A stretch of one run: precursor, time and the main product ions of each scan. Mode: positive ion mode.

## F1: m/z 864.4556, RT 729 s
(806.4996, 1000)
(807.4993, 486)
(526.2565, 319)
(808.4845, 177)
(808.5142, 165)
(794.4854, 140)
(806.3915, 121)
(527.2652, 59)
(809.4890, 56)
(158.9649, 52)

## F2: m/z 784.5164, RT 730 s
(486.2644, 1000)
(148.0024, 877)
(487.2674, 304)
(184.0714, 260)
(504.2733, 230)
(659.5048, 201)
(488.2711, 133)
(784.5192, 128)
(526.2525, 91)
(660.5083, 79)

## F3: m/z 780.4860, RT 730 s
(486.2643, 1000)
(780.4828, 765)
(148.0026, 642)
(526.2568, 547)
(504.2749, 249)
(659.5007, 180)
(184.0731, 179)
(146.9808, 174)
(527.2574, 164)
(597.4883, 88)

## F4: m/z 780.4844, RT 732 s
(486.2618, 1000)
(780.4835, 959)
(526.2575, 778)
(148.0022, 494)
(146.9800, 385)
(527.2573, 194)
(504.2708, 181)
(487.2722, 141)
(659.5034, 121)
(184.0722, 117)

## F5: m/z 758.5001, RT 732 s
(184.0716, 1000)
(486.2624, 506)
(148.0020, 436)
(487.2661, 125)
(504.2698, 89)
(146.9830, 63)
(226.9529, 62)
(633.4868, 55)
(464.2739, 52)
(488.2599, 41)

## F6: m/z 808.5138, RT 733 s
(808.5103, 1000)
(526.2560, 970)
(806.4972, 612)
(527.2606, 293)
(528.2546, 93)
(146.9824, 43)

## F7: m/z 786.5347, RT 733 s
(486.2642, 1000)
(148.0028, 690)
(487.2654, 330)
(184.0720, 295)
(504.2741, 126)
(226.9503, 114)
(488.2654, 102)
(783.5095, 59)
(659.4996, 57)
(526.2553, 54)

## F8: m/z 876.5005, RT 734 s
(808.5126, 1000)
(806.4987, 600)
(809.5182, 506)
(807.4971, 401)
(526.2557, 318)
(810.5233, 186)
(226.9501, 178)
(527.2660, 103)
(808.3583, 71)
(200.9509, 58)

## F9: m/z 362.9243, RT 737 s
(158.9631, 1000)
(226.9499, 498)
(185.0484, 103)
(203.0918, 51)

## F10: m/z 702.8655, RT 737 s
(226.9494, 1000)
(184.0719, 390)
(158.9632, 261)
(362.9200, 118)
(430.9075, 51)
(294.9369, 48)

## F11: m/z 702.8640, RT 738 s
(226.9490, 1000)
(184.0721, 849)
(158.9625, 229)
(362.9262, 95)
(227.9515, 75)

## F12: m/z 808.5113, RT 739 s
(526.2567, 1000)
(808.5099, 842)
(806.4962, 439)
(527.2597, 297)
(146.9804, 149)
(200.9505, 115)
(226.9515, 115)
(528.2551, 83)
(184.0703, 78)
(208.0000, 64)

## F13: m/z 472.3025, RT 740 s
(472.3057, 1000)
(200.9589, 101)
(454.2848, 101)
(470.2893, 87)
(397.2683, 78)
(470.2516, 71)
(174.9552, 27)
(455.2856, 24)
(306.9586, 23)
(174.9152, 23)

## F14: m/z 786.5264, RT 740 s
(184.0719, 1000)
(486.2659, 914)
(148.0027, 723)
(487.2648, 339)
(504.2770, 115)
(488.2612, 85)
(505.2839, 78)
(361.2537, 71)
(659.5000, 66)
(226.9479, 64)

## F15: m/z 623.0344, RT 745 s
(623.0334, 1000)
(540.0048, 996)
(477.9854, 433)
(558.0170, 323)
(455.9877, 235)
(415.9762, 212)
(393.9695, 206)
(413.9745, 202)
(541.0056, 171)
(475.9936, 164)

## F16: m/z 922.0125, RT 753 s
(922.0149, 1000)
(301.1414, 64)
(622.0206, 56)
(759.9387, 31)
(677.9626, 30)
(678.4890, 29)
(190.1516, 29)
(465.8424, 28)
(754.0754, 28)
(837.4324, 28)

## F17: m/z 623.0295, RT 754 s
(540.0063, 1000)
(623.0333, 870)
(477.9883, 372)
(558.0121, 304)
(393.9732, 258)
(475.9903, 227)
(455.9879, 178)
(413.9751, 167)
(415.9719, 160)
(331.9552, 123)

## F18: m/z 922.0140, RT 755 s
(922.0145, 1000)
(622.0300, 82)
(178.9715, 72)
(301.1256, 67)
(487.2705, 43)
(657.3790, 33)
(791.7391, 33)
(678.9667, 31)
(876.4524, 31)
(918.8944, 29)

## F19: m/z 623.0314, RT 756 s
(540.0071, 1000)
(623.0313, 853)
(477.9910, 453)
(558.0178, 282)
(393.9693, 254)
(455.9882, 250)
(475.9949, 224)
(415.9736, 160)
(413.9764, 139)
(541.0099, 138)

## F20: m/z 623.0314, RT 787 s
(540.0079, 1000)
(623.0312, 847)
(477.9891, 390)
(558.0151, 353)
(475.9943, 262)
(393.9721, 257)
(455.9880, 224)
(415.9716, 169)
(413.9770, 152)
(541.0065, 120)

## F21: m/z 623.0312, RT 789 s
(540.0048, 1000)
(623.0309, 959)
(477.9896, 413)
(558.0178, 256)
(475.9940, 242)
(393.9690, 237)
(455.9878, 205)
(415.9724, 148)
(331.9565, 142)
(541.0106, 129)

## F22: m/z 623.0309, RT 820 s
(540.0067, 1000)
(623.0331, 885)
(477.9892, 403)
(558.0170, 331)
(455.9872, 209)
(475.9940, 205)
(393.9667, 195)
(413.9772, 162)
(331.9518, 132)
(415.9713, 117)

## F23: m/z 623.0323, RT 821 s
(540.0056, 1000)
(623.0329, 852)
(477.9893, 398)
(558.0181, 343)
(393.9699, 256)
(475.9940, 217)
(455.9879, 212)
(413.9766, 154)
(415.9716, 147)
(331.9542, 130)

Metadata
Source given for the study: animalia
Mass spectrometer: maXis
Preparation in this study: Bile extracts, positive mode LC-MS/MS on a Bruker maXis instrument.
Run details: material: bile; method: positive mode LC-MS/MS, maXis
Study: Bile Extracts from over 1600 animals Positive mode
